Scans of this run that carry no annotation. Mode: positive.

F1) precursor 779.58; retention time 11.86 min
226.95 2
239.24 1
243.08 2
313.27 2
497.31 13
498.31 5
523.32 15
524.33 3
777.56 2
779.57 100

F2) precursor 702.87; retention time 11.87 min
158.96 48
226.95 100
229.07 9
362.93 36
363.93 15
430.91 43
498.90 15
566.89 32
591.37 12
634.88 10

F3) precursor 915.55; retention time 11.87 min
146.12 6
226.96 6
494.56 18
495.57 11
524.33 6
779.56 100
780.57 41
781.57 16
782.57 8
783.43 6

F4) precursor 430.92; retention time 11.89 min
146.11 6
158.96 18
160.98 7
182.96 6
226.95 100
227.96 7
267.97 6
278.11 6
311.30 6
362.93 5

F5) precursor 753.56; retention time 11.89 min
158.97 13
226.95 21
430.91 12
709.38 77
710.38 65
711.38 100
712.38 42
713.39 12
751.40 14
753.55 63

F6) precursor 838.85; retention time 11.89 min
226.95 100
362.93 37
430.92 45
495.58 15
498.90 24
566.89 30
634.88 28
702.89 13
836.77 14
838.57 14

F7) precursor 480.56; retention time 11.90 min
158.96 10
226.95 9
304.25 8
345.02 8
365.18 10
437.49 10
439.24 7
441.29 11
442.30 7
480.55 100

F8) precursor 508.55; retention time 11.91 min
228.27 4
254.32 3
256.27 13
284.29 7
286.31 4
325.32 4
357.41 3
399.16 4
506.56 4
508.54 100

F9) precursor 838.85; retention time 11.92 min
158.97 16
159.96 11
226.95 100
498.91 15
566.88 45
567.90 12
599.83 11
634.86 24
702.86 32
838.55 19

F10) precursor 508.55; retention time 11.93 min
254.29 3
256.27 12
257.26 5
284.30 7
285.30 6
297.28 3
298.31 4
439.29 4
506.50 4
508.54 100

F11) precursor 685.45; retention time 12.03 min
226.96 1
430.92 1
449.15 1
626.72 1
685.25 1
685.31 1
685.44 100
685.58 1
685.62 1
685.73 1

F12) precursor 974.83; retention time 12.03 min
226.95 79
294.94 25
362.93 18
430.91 25
494.57 100
495.57 20
498.90 17
634.89 21
702.86 25
838.84 21

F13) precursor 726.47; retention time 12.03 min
685.44 100
686.44 46
687.44 12
726.46 8

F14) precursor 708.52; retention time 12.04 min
439.20 31
495.27 100
496.27 30
551.33 32
552.34 22
607.40 20
608.39 19
663.46 44
664.46 18
708.51 69

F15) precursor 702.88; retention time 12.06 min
158.96 43
226.95 100
228.96 9
294.94 8
362.93 29
430.92 45
498.90 10
499.91 7
566.89 21
700.62 13

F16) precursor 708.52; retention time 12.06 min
383.14 23
439.20 47
495.27 100
496.27 39
551.33 61
552.34 35
607.39 41
663.46 54
664.45 51
708.51 86

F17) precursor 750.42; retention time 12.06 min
226.95 16
685.43 100
686.44 31
709.38 47
710.38 35
711.38 32
726.47 9
747.84 14
748.87 14
750.50 19

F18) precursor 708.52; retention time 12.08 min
439.20 21
495.27 75
496.27 37
551.33 42
552.33 31
607.38 15
608.39 16
663.45 76
706.48 18
708.51 100

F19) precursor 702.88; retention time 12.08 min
158.96 33
226.95 83
294.95 18
362.93 30
430.91 100
431.91 20
495.27 15
498.90 22
566.89 20
660.41 10

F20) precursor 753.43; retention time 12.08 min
226.95 21
685.43 100
686.44 52
687.44 13
709.38 40
710.38 15
711.37 18
712.39 19
753.42 23
753.55 13

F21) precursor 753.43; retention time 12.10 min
226.95 7
685.44 100
686.44 46
687.43 12
709.39 21
710.39 13
711.38 14
712.39 13
750.42 7
753.42 8

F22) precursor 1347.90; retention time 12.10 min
226.95 5
430.92 4
685.44 100
686.44 54
687.45 12
688.45 4
726.46 7
727.47 8
1347.88 10

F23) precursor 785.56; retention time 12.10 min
107.07 11
122.10 100
123.10 20
124.09 13
226.95 47
378.90 17
447.90 13
663.45 12
685.44 43
686.44 15

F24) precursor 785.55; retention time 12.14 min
122.10 100
123.09 38
124.09 23
125.09 21
158.96 17
226.95 50
430.91 22
498.90 18
685.43 28
686.44 17

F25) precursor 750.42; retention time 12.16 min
226.95 28
685.43 82
686.44 31
687.44 20
702.87 13
709.38 100
710.38 36
711.38 45
712.38 18
747.85 15

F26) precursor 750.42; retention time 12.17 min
226.95 53
685.43 37
686.44 20
709.38 100
710.38 67
711.38 52
712.38 33
713.37 17
746.84 18
748.86 21

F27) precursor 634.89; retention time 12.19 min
158.96 32
226.95 100
294.94 8
362.93 52
430.91 58
498.90 15
498.94 8
566.89 7
582.38 6
631.53 6

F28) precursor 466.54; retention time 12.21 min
158.97 2
224.23 2
226.95 7
283.12 3
329.24 3
428.17 3
464.52 3
466.42 3
466.53 100
466.62 2

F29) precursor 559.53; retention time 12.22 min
218.92 8
226.95 16
281.30 8
294.95 10
366.90 8
370.98 8
420.89 12
557.09 13
559.39 24
559.52 100

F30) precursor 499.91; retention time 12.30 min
90.98 17
158.96 31
226.95 100
227.96 7
250.05 8
362.93 29
362.97 7
388.85 11
496.57 31
497.57 14

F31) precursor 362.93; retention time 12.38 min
90.98 6
156.11 5
158.96 77
226.95 100
227.01 7
361.14 6
361.18 6
361.23 12
363.20 7
363.24 7

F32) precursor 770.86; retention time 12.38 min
158.96 32
226.95 100
227.95 13
362.93 23
430.92 42
498.90 38
499.90 11
500.91 11
566.89 31
634.88 19

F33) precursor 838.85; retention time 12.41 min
158.96 17
226.95 100
362.93 25
430.91 13
498.90 10
566.89 24
635.87 9
702.86 22
703.87 8
838.57 8

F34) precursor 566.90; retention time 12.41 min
158.96 45
159.00 8
207.11 8
226.95 100
282.31 15
294.94 16
362.93 70
430.91 62
498.90 21
566.63 19

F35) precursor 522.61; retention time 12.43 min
226.95 1
254.30 1
265.27 1
270.31 3
320.86 2
388.84 1
464.54 1
520.58 3
522.47 2
522.60 100

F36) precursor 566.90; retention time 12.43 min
158.96 69
160.97 21
226.95 100
294.94 36
344.96 11
362.93 69
363.93 12
430.91 65
520.59 13
566.62 25

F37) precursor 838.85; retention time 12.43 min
226.95 100
227.95 11
294.94 11
362.93 31
430.92 32
566.89 22
567.89 10
634.88 21
702.86 29
770.85 13

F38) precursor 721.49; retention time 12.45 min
158.96 19
226.95 45
242.92 17
685.43 100
685.54 13
686.44 15
718.81 17
719.49 17
719.82 22
721.47 15

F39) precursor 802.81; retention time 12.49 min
146.12 37
207.09 14
226.95 100
227.96 22
430.91 37
544.46 14
566.89 19
634.87 12
749.54 14
760.76 14

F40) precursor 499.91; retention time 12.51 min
64.38 5
74.93 5
158.96 26
226.95 100
362.93 15
430.91 9
431.93 5
456.35 5
496.57 20
497.57 6

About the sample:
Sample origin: Cyanobacteria
Acquired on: maXis
Study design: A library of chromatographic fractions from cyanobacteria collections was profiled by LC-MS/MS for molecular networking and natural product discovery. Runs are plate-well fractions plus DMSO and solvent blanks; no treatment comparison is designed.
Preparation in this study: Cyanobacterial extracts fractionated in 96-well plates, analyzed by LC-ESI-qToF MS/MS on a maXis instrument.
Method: LC-ESI-qToF MS/MS, maXis
Study: Cyanobacteria
Repository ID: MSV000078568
